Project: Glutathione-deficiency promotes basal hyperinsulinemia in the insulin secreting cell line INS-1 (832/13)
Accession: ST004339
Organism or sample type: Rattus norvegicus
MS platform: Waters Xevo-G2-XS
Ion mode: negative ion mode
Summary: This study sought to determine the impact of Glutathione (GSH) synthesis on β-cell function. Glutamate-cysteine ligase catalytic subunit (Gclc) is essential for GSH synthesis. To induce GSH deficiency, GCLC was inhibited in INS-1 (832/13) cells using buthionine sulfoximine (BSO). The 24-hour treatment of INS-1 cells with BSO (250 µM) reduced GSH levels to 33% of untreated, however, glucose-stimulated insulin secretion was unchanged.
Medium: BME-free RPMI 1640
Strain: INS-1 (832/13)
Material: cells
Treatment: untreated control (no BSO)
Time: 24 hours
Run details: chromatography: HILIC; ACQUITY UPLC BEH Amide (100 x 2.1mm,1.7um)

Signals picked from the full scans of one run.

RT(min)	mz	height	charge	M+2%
7.67	620.053	3.6e4	1	5
7.67	667.825	1.7e4	2	-
7.67	667.577	1.4e4	2	-
7.67	707.823	7.3e3	2	-
7.68	728.178	3.3e4	1	14
7.68	667.572	1.1e4	2	-
7.68	304.076	8.1e3	-	-
7.69	609.081	1.8e4	1	14
7.69	1008.481	2.1e4	2	-
7.70	340.021	9.1e3	1	-
7.70	913.916	2.7e4	2	-
7.70	762.364	9.5e3	1	-
7.70	1059.184	5.7e3	3	-
7.71	629.143	2.3e4	1	14
7.71	417.013	9.9e3	2	-
7.71	347.112	7.4e3	-	-
7.71	640.139	7.5e4	1	9
7.71	236.901	1.1e4	-	-
7.71	491.093	7.1e3	1	20
7.71	729.183	6.7e3	-	-
7.72	604.071	6.9e4	1	-
7.72	236.904	1.1e4	-	-
7.72	574.094	9.7e3	1	22
7.72	248.970	8.9e3	-	-
7.72	693.152	7.6e3	1	20
7.72	439.096	6.2e3	-	-
7.72	489.991	2.9e4	-	-
7.72	625.221	1.3e4	-	-
7.72	1023.989	8.2e3	2	-
7.72	255.235	5.9e3	-	-
7.73	234.914	1.7e4	-	-
7.73	294.082	2.8e4	-	-
7.73	714.671	2.2e4	3	-
7.73	738.250	1.6e4	1	-
7.73	480.090	5.9e3	-	-
7.74	494.160	7.9e3	1	-
7.74	699.240	6.8e3	-	-
7.74	306.076	6.6e3	-	-
7.75	427.079	4.2e4	-	-
7.75	606.075	3.4e4	-	-
7.75	512.573	2.6e4	2	-
7.75	425.291	2.1e4	-	-
7.75	447.065	1.1e4	-	-
7.75	523.046	8.1e3	-	-
7.75	401.014	2.5e4	1	-
7.75	306.998	1.2e4	-	-
7.75	1026.158	1.1e4	1	-
7.75	415.988	9.4e3	-	-
7.75	304.060	8.8e3	-	-
7.75	447.060	8.5e3	-	-
7.75	403.198	8.5e3	-	-
7.76	1123.038	6.9e4	2	-
7.76	481.205	2.4e4	-	-
7.76	382.945	1.5e4	-	-
7.76	292.947	9.3e3	-	-
7.76	371.928	8.6e4	-	-
7.76	748.355	1.8e4	3	-
7.76	383.928	1.5e4	-	-
7.76	328.924	1.2e4	-	-
7.76	148.963	9.8e3	-	-
7.76	341.918	9.2e3	-	-
7.76	454.977	9.1e3	-	-
7.76	336.928	8.8e3	-	-
7.76	559.907	8.8e3	-	-
7.76	638.107	6.0e3	1	-
7.77	547.943	4.5e4	1	-
7.77	565.955	2.5e4	1	8
7.77	264.473	9.8e3	-	-
7.77	585.955	8.6e3	1	-
7.77	312.462	6.7e3	2	-
7.77	573.964	6.1e3	1	26
7.77	650.157	5.9e3	1	-
7.77	231.976	5.7e3	-	-
7.77	1012.987	9.1e4	1	6
7.77	587.978	8.7e4	1	20
7.77	487.978	8.0e4	1	-
7.77	263.475	5.5e4	2	-
7.77	158.924	5.5e4	-	-
7.77	1034.963	4.0e4	1	19
7.77	134.046	3.1e4	1	-
7.77	506.617	2.7e4	-	-
7.77	517.472	2.7e4	2	-
7.77	708.338	2.4e4	2	-
7.77	708.089	1.6e4	2	-
7.77	510.369	1.5e4	-	-
7.77	625.936	1.3e4	1	18
7.77	426.398	1.1e4	-	-
7.77	607.922	7.9e3	1	-
7.77	392.902	7.8e3	1	-
7.77	994.939	7.2e3	2	-
7.77	1056.944	6.0e3	1	20
7.77	1121.775	5.9e3	-	-
7.77	558.908	5.8e3	-	-
7.78	426.230	3.4e4	-	-
7.78	201.025	2.4e4	1	17
7.78	450.902	1.5e4	-	-
7.78	510.525	1.2e4	-	-
7.78	532.447	9.9e3	2	-
7.78	370.934	6.6e4	-	-
7.78	639.553	4.0e4	1	-
